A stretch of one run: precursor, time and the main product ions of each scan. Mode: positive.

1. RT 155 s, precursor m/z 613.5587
peak 596.5398 22; peak 595.5853 14; peak 583.1542 19; peak 578.4822 27; peak 550.3199 9; peak 545.3066 7; peak 544.5460 23; peak 527.0486 6; peak 509.1383 6; peak 504.4902 6; peak 480.0510 11; peak 452.7688 6; peak 438.1879 9; peak 437.4484 19; peak 373.9977 7; peak 358.0576 100; peak 357.0667 92; peak 356.0634 74; peak 354.9412 39; peak 341.2440 18; peak 340.2718 15; peak 339.1514 15; peak 314.2158 36; peak 313.3243 8; peak 282.0117 13; peak 270.1377 7; peak 269.0498 17; peak 267.2866 9

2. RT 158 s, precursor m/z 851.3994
peak 768.8182 1; peak 577.5324 100; peak 576.4760 6; peak 553.5851 3; peak 551.3992 37; peak 550.5968 6; peak 549.2244 2; peak 437.2101 22

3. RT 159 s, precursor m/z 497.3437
peak 479.2865 100; peak 478.7202 3; peak 439.2529 2; peak 437.1833 5; peak 428.8397 1; peak 185.1689 10; peak 184.0550 33

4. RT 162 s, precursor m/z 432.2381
peak 423.4826 5; peak 414.9473 100; peak 397.3910 9; peak 395.8678 1; peak 387.0555 50; peak 374.0483 1; peak 372.2255 1; peak 369.3099 2; peak 363.7663 3; peak 344.0733 15; peak 341.8926 4; peak 313.0554 4; peak 281.3216 1; peak 271.1426 1; peak 267.1465 1; peak 263.2272 1; peak 257.9655 1

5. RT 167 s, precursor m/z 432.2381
peak 423.3091 5; peak 415.0302 100; peak 414.1534 6; peak 397.0922 4; peak 387.1094 42; peak 385.9172 3; peak 373.0547 2; peak 372.0412 1; peak 369.3098 2; peak 363.8224 6; peak 361.3682 4; peak 343.9876 12; peak 343.1421 4; peak 342.0438 2; peak 281.2286 1; peak 262.9883 2; peak 229.1362 1; peak 127.1364 1

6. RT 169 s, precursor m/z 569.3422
peak 551.2465 100; peak 550.2727 15; peak 185.1488 7; peak 184.0686 45

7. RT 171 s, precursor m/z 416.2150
peak 398.0699 2; peak 371.1140 2; peak 296.0185 13; peak 295.0525 6; peak 280.1365 3; peak 279.2226 1; peak 277.9633 5; peak 277.0751 2; peak 260.0945 1; peak 252.2695 1; peak 248.0263 2; peak 247.0423 1; peak 151.0213 1; peak 133.0858 7; peak 128.1116 3; peak 127.0749 7; peak 120.1402 55; peak 119.1396 100; peak 109.0826 2

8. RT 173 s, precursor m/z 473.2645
peak 456.5430 29; peak 456.0023 49; peak 445.5455 5; peak 441.0000 5; peak 438.4897 12; peak 437.9567 13; peak 431.4546 7; peak 430.2727 6; peak 428.3636 5; peak 427.1205 51; peak 415.1794 40; peak 410.0909 6; peak 404.8807 76; peak 391.0000 5; peak 388.8602 18; peak 371.4021 18; peak 353.3636 6; peak 346.1436 16; peak 336.7314 100; peak 331.3131 13; peak 320.8182 5; peak 312.0909 5; peak 310.9091 6; peak 292.8182 5; peak 280.2646 28; peak 263.1818 5; peak 217.0016 24; peak 201.9523 12

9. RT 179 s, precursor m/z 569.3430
peak 551.2889 100; peak 550.3033 14; peak 509.2537 1; peak 500.6974 1; peak 185.1172 8; peak 184.0744 30

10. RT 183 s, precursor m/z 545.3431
peak 528.3004 1; peak 527.2668 100; peak 526.2701 18; peak 485.2646 1; peak 476.8169 3; peak 185.1286 6; peak 184.0459 35

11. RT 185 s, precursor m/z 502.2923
peak 485.2437 27; peak 484.1941 100; peak 467.3615 25; peak 459.3602 3; peak 457.1370 5; peak 441.3099 9; peak 439.3046 1; peak 361.2852 65; peak 341.2076 7; peak 313.3197 3; peak 288.8177 1; peak 287.2974 5; peak 269.2014 8; peak 229.1494 3; peak 216.2596 1

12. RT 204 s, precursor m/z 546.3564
peak 529.2146 33; peak 528.3027 100; peak 511.1634 1; peak 487.2229 6; peak 486.2899 1; peak 485.3179 1; peak 421.2197 2; peak 335.1748 2; peak 185.0015 1; peak 184.0429 50

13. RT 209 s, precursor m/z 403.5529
peak 393.9180 1; peak 385.2595 14; peak 368.1622 5; peak 365.4154 1; peak 359.3702 2; peak 358.0682 2; peak 357.0971 5; peak 345.1696 4; peak 343.0892 5; peak 340.3086 2; peak 334.9247 15; peak 329.1934 2; peak 318.0431 1; peak 310.3626 2; peak 293.2538 2; peak 287.2183 1; peak 284.2477 100; peak 283.2795 23; peak 277.0021 2; peak 266.8429 3; peak 226.9473 3; peak 221.0959 2; peak 213.1375 2; peak 199.1866 1; peak 174.1862 1; peak 147.0787 3

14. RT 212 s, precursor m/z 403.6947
peak 386.0926 7; peak 385.1905 22; peak 375.2392 4; peak 367.1672 2; peak 359.0890 1; peak 357.9970 1; peak 356.8695 4; peak 347.1378 1; peak 345.2558 2; peak 343.1458 3; peak 335.8769 6; peak 334.8876 6; peak 328.9054 6; peak 314.9528 1; peak 291.1097 3; peak 284.2194 100; peak 283.1940 26; peak 255.2006 2; peak 227.1907 2

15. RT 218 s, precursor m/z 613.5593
peak 596.2744 25; peak 595.5089 21; peak 578.5547 21; peak 577.1290 4; peak 567.1234 10; peak 556.9586 5; peak 545.6155 23; peak 530.8996 7; peak 487.7266 8; peak 477.1024 8; peak 476.5334 9; peak 463.0151 9; peak 452.3660 10; peak 374.0455 4; peak 371.9540 5; peak 357.9853 73; peak 356.9966 100; peak 356.0225 45; peak 355.0679 17; peak 342.3965 11; peak 341.2681 9; peak 339.3508 14; peak 314.0484 6; peak 313.3179 14; peak 282.0918 8; peak 269.1039 15; peak 266.9513 4; peak 221.0457 6

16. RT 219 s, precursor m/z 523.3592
peak 505.2967 100; peak 454.7159 1; peak 267.2418 2; peak 185.0212 10; peak 184.0618 37; peak 125.0709 1

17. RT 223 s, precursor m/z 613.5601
peak 598.6285 8; peak 596.4214 19; peak 595.0450 12; peak 581.7789 4; peak 578.4347 32; peak 567.7637 4; peak 566.8664 4; peak 557.0349 4; peak 544.7197 23; peak 477.8182 3; peak 464.3191 4; peak 452.3300 22; peak 426.4108 3; peak 373.9242 11; peak 358.1054 58; peak 357.1675 100; peak 355.9346 99; peak 354.9803 18; peak 342.3640 5; peak 340.3447 32; peak 339.1826 6; peak 314.3472 8; peak 284.0771 9; peak 283.2677 7; peak 282.0291 10; peak 271.3199 6; peak 269.0972 8; peak 221.1777 13

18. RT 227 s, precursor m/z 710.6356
peak 693.7533 5; peak 693.2313 27; peak 692.6188 6; peak 652.6366 3; peak 651.4588 5; peak 649.7273 1; peak 642.7136 2; peak 625.8652 2; peak 607.2207 2; peak 605.3586 6; peak 594.2728 1; peak 577.4219 44; peak 551.4211 8; peak 549.3901 42; peak 548.4545 1; peak 524.3169 4; peak 467.4164 3; peak 465.3910 15; peak 453.4546 1; peak 439.4644 45; peak 437.1994 100; peak 431.3598 5; peak 411.3383 38; peak 406.0000 1; peak 367.3188 2; peak 355.9091 1; peak 339.2727 1

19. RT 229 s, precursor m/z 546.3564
peak 529.1421 100; peak 528.3159 73; peak 511.0979 2; peak 487.1846 7; peak 403.0919 3; peak 335.0883 1; peak 184.0565 22

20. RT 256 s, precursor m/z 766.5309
peak 749.8182 1; peak 749.2339 100; peak 705.0273 3; peak 661.2440 3; peak 643.0319 1; peak 623.2764 2; peak 604.4500 2; peak 577.5320 3; peak 513.3296 1; peak 493.3886 13; peak 492.5000 1; peak 467.3212 14; peak 466.4027 2; peak 465.4586 3; peak 441.1771 1; peak 397.0024 2; peak 353.0471 2; peak 334.9837 2; peak 323.0646 1; peak 309.1351 2; peak 291.2341 6; peak 265.2067 1; peak 221.1922 1; peak 219.1257 2; peak 177.1458 1

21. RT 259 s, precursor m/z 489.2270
peak 471.2238 4; peak 454.4172 3; peak 453.4349 8; peak 443.3317 3; peak 420.7447 8; peak 401.0083 7; peak 383.0140 100; peak 369.1656 49; peak 352.6662 5; peak 293.0259 67; peak 265.0723 22; peak 263.1596 9; peak 247.0741 22; peak 233.0932 10; peak 231.1984 4; peak 229.0230 34; peak 225.2597 3; peak 215.1770 4; peak 209.0811 25; peak 207.1921 8; peak 202.9743 7; peak 197.0606 3; peak 191.1143 4; peak 185.1771 7; peak 167.2030 4; peak 163.1490 3; peak 157.1225 6; peak 119.0871 38

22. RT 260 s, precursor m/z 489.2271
peak 471.1205 6; peak 453.3826 5; peak 443.2301 4; peak 420.7468 12; peak 400.8444 5; peak 383.0374 100; peak 369.0178 56; peak 352.8446 5; peak 293.0268 63; peak 265.0037 18; peak 263.1053 11; peak 247.1346 20; peak 233.0918 14; peak 231.0137 6; peak 229.0121 34; peak 215.0933 4; peak 210.0350 5; peak 209.0477 23; peak 207.0844 14; peak 203.1890 7; peak 197.1276 4; peak 185.0664 11; peak 173.1865 5; peak 157.0601 11; peak 145.1759 3; peak 143.1244 8; peak 137.0861 4; peak 119.0692 38

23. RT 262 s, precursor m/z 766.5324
peak 749.2056 100; peak 748.2552 3; peak 705.1583 3; peak 661.3600 4; peak 577.5676 6; peak 576.5553 2; peak 493.4202 18; peak 492.5151 4; peak 491.3316 2; peak 468.3205 1; peak 467.4003 11; peak 466.3426 4; peak 465.5397 1; peak 441.0746 2; peak 335.1580 5; peak 323.3010 1; peak 308.9908 3; peak 291.1805 5; peak 279.1410 1; peak 265.1152 1; peak 235.1807 1; peak 221.2322 2; peak 191.1338 1; peak 177.1800 2

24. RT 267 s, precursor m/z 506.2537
peak 489.9209 13; peak 489.1244 100; peak 488.3497 69; peak 487.5071 4; peak 470.6911 9; peak 463.2822 6; peak 461.1339 5; peak 459.7651 10; peak 447.0322 14; peak 437.8736 23; peak 429.4938 3; peak 420.8648 3; peak 418.9631 3; peak 418.1977 8; peak 406.1894 12; peak 390.4014 3; peak 379.9814 8; peak 369.8170 6; peak 343.8219 6; peak 303.3226 5; peak 284.0878 5; peak 283.1856 10; peak 282.0497 16; peak 238.2201 4; peak 223.2358 3; peak 184.2279 11; peak 179.1826 6; peak 133.1384 3

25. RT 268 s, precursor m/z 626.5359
peak 609.3739 12; peak 608.4651 2; peak 573.1455 1; peak 563.3911 1; peak 490.9902 1; peak 467.2623 1; peak 465.2949 100; peak 437.2968 1; peak 355.2230 3; peak 353.2322 5; peak 341.3889 1; peak 328.1889 2; peak 327.1803 19; peak 184.0474 1

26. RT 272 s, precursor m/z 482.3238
peak 465.2048 88; peak 464.1695 97; peak 463.5496 3; peak 424.0585 1; peak 421.2910 3; peak 341.2433 100

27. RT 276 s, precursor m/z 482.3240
peak 465.1483 86; peak 464.1086 100; peak 437.0666 1; peak 421.3405 2; peak 341.2549 83; peak 283.2613 2

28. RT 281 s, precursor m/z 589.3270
peak 571.6109 56; peak 567.2308 11; peak 564.1309 20; peak 560.2343 12; peak 559.5455 6; peak 554.1818 5; peak 543.3190 86; peak 531.2958 100; peak 528.1818 6; peak 520.9675 72; peak 490.1818 5; peak 460.5455 6; peak 456.0000 6; peak 452.9091 6; peak 451.2727 5; peak 421.0508 12; peak 395.9590 24; peak 331.9552 10; peak 311.8615 29; peak 304.9537 13; peak 298.1818 6; peak 278.8182 5; peak 277.2933 37; peak 182.2202 13

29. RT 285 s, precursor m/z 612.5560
peak 595.3568 16; peak 594.7334 6; peak 594.1315 3; peak 578.9637 3; peak 577.4825 20; peak 567.1722 2; peak 493.4022 2; peak 467.4562 3; peak 465.5392 2; peak 451.5174 3; peak 439.2755 3; peak 437.1519 4; peak 423.3790 3; peak 373.0044 10; peak 356.9997 100; peak 356.0424 45; peak 355.0917 35; peak 341.2635 27; peak 339.3404 32; peak 327.2618 3; peak 313.2266 16; peak 283.0331 12; peak 281.0866 9; peak 269.0638 6; peak 267.0262 5; peak 223.0712 6; peak 222.1778 3; peak 221.0912 2

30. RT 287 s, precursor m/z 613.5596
peak 596.2944 45; peak 595.4142 24; peak 579.5911 5; peak 578.5850 22; peak 567.3636 3; peak 555.9533 5; peak 555.1328 7; peak 552.9581 4; peak 544.9159 43; peak 532.3144 7; peak 528.4568 17; peak 476.8467 30; peak 466.3638 7; peak 461.0455 6; peak 454.2692 7; peak 428.3526 11; peak 384.4636 10; peak 358.0826 100; peak 357.0696 76; peak 356.1147 80; peak 355.0521 28; peak 341.3550 10; peak 339.8253 12; peak 339.1933 25; peak 314.2780 19; peak 283.2398 11; peak 269.1284 5; peak 217.0427 6

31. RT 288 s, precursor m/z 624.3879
peak 607.5742 4; peak 606.9728 4; peak 605.4289 2; peak 463.2971 71; peak 457.9931 1; peak 439.2518 100; peak 353.2174 2; peak 327.2631 34; peak 221.1035 2; peak 201.2243 1; peak 185.1739 1; peak 184.1653 3

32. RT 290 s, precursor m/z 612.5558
peak 595.5551 7; peak 594.9504 22; peak 594.1712 4; peak 589.3647 2; peak 577.5085 23; peak 554.1950 2; peak 544.8640 2; peak 475.8383 3; peak 465.2756 3; peak 451.3225 7; peak 437.2429 3; peak 423.3640 4; peak 372.2720 2; peak 370.9644 3; peak 356.9989 100; peak 355.9790 37; peak 355.0600 43; peak 352.7774 2; peak 341.2303 23; peak 339.2261 13; peak 313.2380 10; peak 282.0650 3; peak 280.9722 4; peak 268.9913 3; peak 268.0511 2; peak 267.1459 5; peak 223.1982 4; peak 221.2506 7

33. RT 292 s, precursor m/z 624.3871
peak 607.3548 5; peak 606.6266 2; peak 589.3955 2; peak 488.7924 1; peak 487.8249 1; peak 463.2516 64; peak 439.3098 100; peak 353.2278 1; peak 351.2774 2; peak 327.2023 34; peak 201.1607 1; peak 184.1516 4

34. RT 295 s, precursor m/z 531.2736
peak 513.0825 10; peak 485.9464 3; peak 485.1163 5; peak 467.4771 2; peak 462.6976 3; peak 411.1036 93; peak 397.1451 32; peak 395.0497 4; peak 369.2151 4; peak 359.0544 3; peak 307.1137 67; peak 279.0908 9; peak 277.1415 2; peak 261.1783 9; peak 257.1852 7; peak 247.1048 3; peak 243.1425 32; peak 237.0928 15; peak 235.1598 100; peak 229.1877 3; peak 217.1144 6; peak 211.0471 4; peak 205.1711 5; peak 199.1622 8; peak 187.2165 4; peak 171.1682 4; peak 151.1466 5; peak 133.0614 58

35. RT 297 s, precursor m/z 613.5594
peak 596.1822 16; peak 595.5131 13; peak 578.6955 36; peak 577.1439 7; peak 570.2729 10; peak 557.3992 5; peak 555.0369 15; peak 544.8810 23; peak 509.4165 7; peak 492.1186 7; peak 480.4156 6; peak 476.9510 25; peak 476.4162 5; peak 467.5467 8; peak 437.2216 5; peak 417.3113 5; peak 385.4615 10; peak 358.1281 89; peak 356.9643 100; peak 356.0479 73; peak 355.0863 22; peak 340.3116 19; peak 314.3191 14; peak 312.9570 6; peak 280.9509 7; peak 223.2140 6; peak 221.0499 5; peak 194.2244 5

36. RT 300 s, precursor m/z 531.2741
peak 513.2537 6; peak 495.3729 5; peak 485.2829 8; peak 462.5487 3; peak 411.1049 92; peak 397.1570 36; peak 394.9580 3; peak 369.2968 3; peak 306.9795 74; peak 279.1607 14; peak 276.9744 7; peak 261.0784 12; peak 257.2259 6; peak 247.1433 3; peak 245.2176 5; peak 243.0293 38; peak 237.1401 18; peak 235.1292 100; peak 220.1941 9; peak 217.1134 3; peak 211.1471 2; peak 205.0656 6; peak 199.2090 8; peak 187.1117 3; peak 171.2136 4; peak 157.0457 8; peak 151.1900 7; peak 133.0761 60

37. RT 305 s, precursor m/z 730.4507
peak 713.3129 100; peak 712.4706 19; peak 695.2220 12; peak 694.0000 3; peak 672.4058 8; peak 671.1818 4; peak 662.0787 32; peak 641.0029 14; peak 594.1334 7; peak 588.5455 3; peak 574.2228 11; peak 564.0503 8; peak 534.3303 9; peak 508.0909 3; peak 503.0426 9; peak 492.3636 3; peak 490.0523 7; peak 486.3636 4; peak 435.3249 9; peak 396.9091 4; peak 299.0909 5; peak 255.3061 32; peak 184.1397 7

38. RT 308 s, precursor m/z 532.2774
peak 515.2340 8; peak 514.4008 12; peak 487.3456 9; peak 485.7916 11; peak 469.3328 6; peak 463.8262 7; peak 412.1111 86; peak 411.2229 52; peak 398.2042 38; peak 397.3122 8; peak 308.1859 44; peak 307.1136 47; peak 279.9492 8; peak 279.1726 16; peak 277.1438 6; peak 262.0805 14; peak 261.1304 12; peak 244.1494 20; peak 243.1205 23; peak 238.2693 6; peak 237.2247 6; peak 236.2049 100; peak 235.1097 68; peak 206.2385 5; peak 200.1927 5; peak 157.1872 8; peak 134.1508 26; peak 133.0900 43

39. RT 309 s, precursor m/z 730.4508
peak 713.2421 100; peak 712.0000 3; peak 685.6345 11; peak 677.0900 11; peak 672.6364 3; peak 669.7273 3; peak 662.4546 3; peak 654.5893 8; peak 603.8697 6; peak 559.4935 6; peak 509.3636 2; peak 431.0494 7; peak 378.4546 2; peak 359.2727 3; peak 352.9091 3; peak 328.3264 8; peak 283.3146 6; peak 266.9532 8; peak 184.0909 3

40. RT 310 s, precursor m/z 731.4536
peak 714.0365 100; peak 713.2567 65; peak 673.2743 22; peak 668.5455 6; peak 667.9512 13; peak 662.7451 57; peak 625.3129 14; peak 615.4546 5; peak 604.9956 26; peak 594.9091 6; peak 594.3636 6; peak 545.7273 6; peak 505.0795 23; peak 503.1672 23; peak 311.2727 5; peak 251.2227 13; peak 227.2727 5

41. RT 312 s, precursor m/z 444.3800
peak 427.1156 26; peak 426.3547 16; peak 414.1282 3; peak 412.3499 7; peak 409.0236 9; peak 401.8182 1; peak 399.1565 10; peak 388.1392 2; peak 386.1592 20; peak 381.3170 7; peak 376.8723 5; peak 371.3732 6; peak 359.3604 4; peak 339.3636 1; peak 337.1220 21; peak 336.1272 3; peak 325.2924 12; peak 318.9550 4; peak 311.2547 100; peak 308.1365 2; peak 297.0909 1; peak 295.2164 2; peak 281.8738 2; peak 281.1404 4; peak 256.7273 1; peak 220.9581 2

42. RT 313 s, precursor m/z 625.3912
peak 615.8676 1; peak 608.3548 6; peak 607.2584 6; peak 567.4915 4; peak 557.0246 2; peak 496.3300 1; peak 488.8484 3; peak 464.3609 41; peak 463.2341 30; peak 440.3756 100; peak 439.3214 11; peak 424.1394 1; peak 352.3825 2; peak 328.3032 15; peak 327.3036 25; peak 320.2201 1; peak 310.7781 1; peak 293.9144 2; peak 263.1144 1

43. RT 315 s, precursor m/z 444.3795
peak 427.2146 42; peak 426.2632 16; peak 412.4546 1; peak 409.2427 19; peak 408.0457 3; peak 407.3174 3; peak 401.3112 5; peak 399.4052 12; peak 398.7658 8; peak 396.3232 3; peak 388.1389 3; peak 386.2565 9; peak 383.1356 3; peak 382.1858 6; peak 375.9088 21; peak 370.3197 3; peak 367.1818 2; peak 360.1818 2; peak 336.9867 59; peak 318.2253 6; peak 315.0000 2; peak 311.3314 100; peak 294.7699 4; peak 287.2727 1; peak 286.1974 6; peak 283.2279 4; peak 214.0000 2; peak 127.0909 2

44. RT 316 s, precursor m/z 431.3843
peak 415.1086 10; peak 413.3737 6; peak 385.3251 6; peak 373.1644 20; peak 362.7233 24; peak 349.2334 4; peak 343.0306 17; peak 342.0460 2; peak 341.1224 2; peak 312.2387 98; peak 311.2666 27; peak 294.8588 3; peak 272.2339 2; peak 243.8404 100; peak 228.1893 29; peak 227.0768 7; peak 226.1922 14; peak 211.1898 2; peak 209.2333 11; peak 208.2090 3; peak 198.2243 6; peak 193.2257 6; peak 191.1539 6; peak 181.2096 5; peak 175.1466 9; peak 173.1833 31; peak 163.1977 13; peak 135.1439 2

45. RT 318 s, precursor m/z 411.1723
peak 402.7368 7; peak 394.1678 15; peak 393.1807 100; peak 392.3329 15; peak 383.0532 39; peak 380.4118 5; peak 375.1067 12; peak 369.2246 31; peak 367.4100 6; peak 365.2727 7; peak 355.4092 5; peak 343.2607 6; peak 342.6655 40; peak 319.1655 6; peak 313.0853 6; peak 311.2872 5; peak 285.0900 10; peak 277.3184 6; peak 274.8181 7; peak 250.2631 15; peak 243.1047 15; peak 239.2721 10; peak 216.8144 5; peak 211.1220 12; peak 181.1771 5; peak 178.9900 9; peak 173.1899 7; peak 133.0864 24

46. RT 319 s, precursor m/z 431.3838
peak 415.0515 12; peak 414.2255 3; peak 413.3296 4; peak 384.8922 3; peak 373.1272 21; peak 362.6908 18; peak 349.2346 5; peak 342.9372 13; peak 341.0508 2; peak 312.2453 100; peak 311.2629 30; peak 294.8826 2; peak 263.3193 3; peak 243.9298 84; peak 243.3020 16; peak 228.1313 31; peak 227.1434 10; peak 226.2009 6; peak 211.1644 3; peak 209.2479 9; peak 208.0066 4; peak 193.2398 5; peak 181.2056 4; peak 175.0846 10; peak 173.2093 28; peak 168.9315 2; peak 131.1715 6; peak 117.1427 2

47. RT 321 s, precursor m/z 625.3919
peak 607.8864 2; peak 607.3793 4; peak 606.8474 3; peak 569.3633 1; peak 557.0208 6; peak 548.9540 2; peak 544.5026 1; peak 499.1454 2; peak 464.3720 36; peak 463.2894 24; peak 440.3838 100; peak 439.2865 8; peak 358.1990 2; peak 343.0406 1; peak 328.3396 11; peak 327.2974 13; peak 326.7487 3; peak 325.9979 2

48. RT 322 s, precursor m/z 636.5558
peak 619.4802 85; peak 618.5933 35; peak 601.4069 100; peak 592.4070 15; peak 591.4053 5; peak 589.8182 3; peak 578.3143 9; peak 573.4739 17; peak 568.9506 5; peak 568.2325 34; peak 533.0000 4; peak 516.0000 4; peak 500.8182 4; peak 500.0818 38; peak 481.3636 4; peak 477.4960 7; peak 471.4546 3; peak 461.3636 3; peak 451.5119 15; peak 450.1818 3; peak 388.2254 7; peak 365.1766 10; peak 363.0463 5; peak 341.4115 9; peak 339.3197 27; peak 337.2205 27; peak 320.9465 6; peak 184.1646 53

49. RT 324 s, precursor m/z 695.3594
peak 678.5922 15; peak 677.6125 59; peak 632.9091 6; peak 627.8585 13; peak 626.8821 100; peak 610.3636 5; peak 603.4954 13; peak 591.3138 27; peak 576.2310 15; peak 566.2188 15; peak 558.9091 6; peak 519.3636 7; peak 502.7695 19; peak 481.3636 6; peak 440.3636 6; peak 439.0909 5; peak 429.4963 12; peak 424.4546 5; peak 422.1318 19; peak 397.3710 36; peak 395.1511 37; peak 367.0909 8; peak 365.1468 15; peak 324.2727 7; peak 184.1654 54

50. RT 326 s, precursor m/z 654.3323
peak 637.2845 100; peak 626.0055 5; peak 611.2278 2; peak 610.6364 1; peak 609.4076 2; peak 608.6328 4; peak 595.2416 3; peak 594.2355 3; peak 591.3235 2; peak 586.1721 6; peak 549.1818 1; peak 543.4545 1; peak 499.4546 1; peak 493.3948 24; peak 492.4991 4; peak 479.5172 8; peak 465.4300 12; peak 464.5510 3; peak 409.4664 4; peak 382.7734 2; peak 381.3170 12; peak 355.2568 16; peak 352.2328 3; peak 274.3184 2; peak 242.2727 1; peak 184.0505 2

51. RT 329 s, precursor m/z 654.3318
peak 637.0663 100; peak 596.2661 8; peak 594.0543 2; peak 591.4960 2; peak 577.4204 2; peak 567.3738 6; peak 538.0450 1; peak 493.3487 28; peak 479.2397 4; peak 465.4259 12; peak 461.4087 2; peak 452.6816 2; peak 383.0794 4; peak 381.3324 5; peak 369.4074 2; peak 356.4380 3; peak 355.2567 26; peak 327.2202 2; peak 318.2358 2; peak 252.0434 2

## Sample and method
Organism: Mus musculus
MS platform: LTQ-FT Thermo Scientific
Treatment: fed normal chow diet
Material: hepatocyte lipid droplets
Genotype: wild type
Method: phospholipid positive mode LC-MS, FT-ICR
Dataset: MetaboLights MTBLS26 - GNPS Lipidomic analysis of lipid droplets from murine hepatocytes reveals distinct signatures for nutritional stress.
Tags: murine
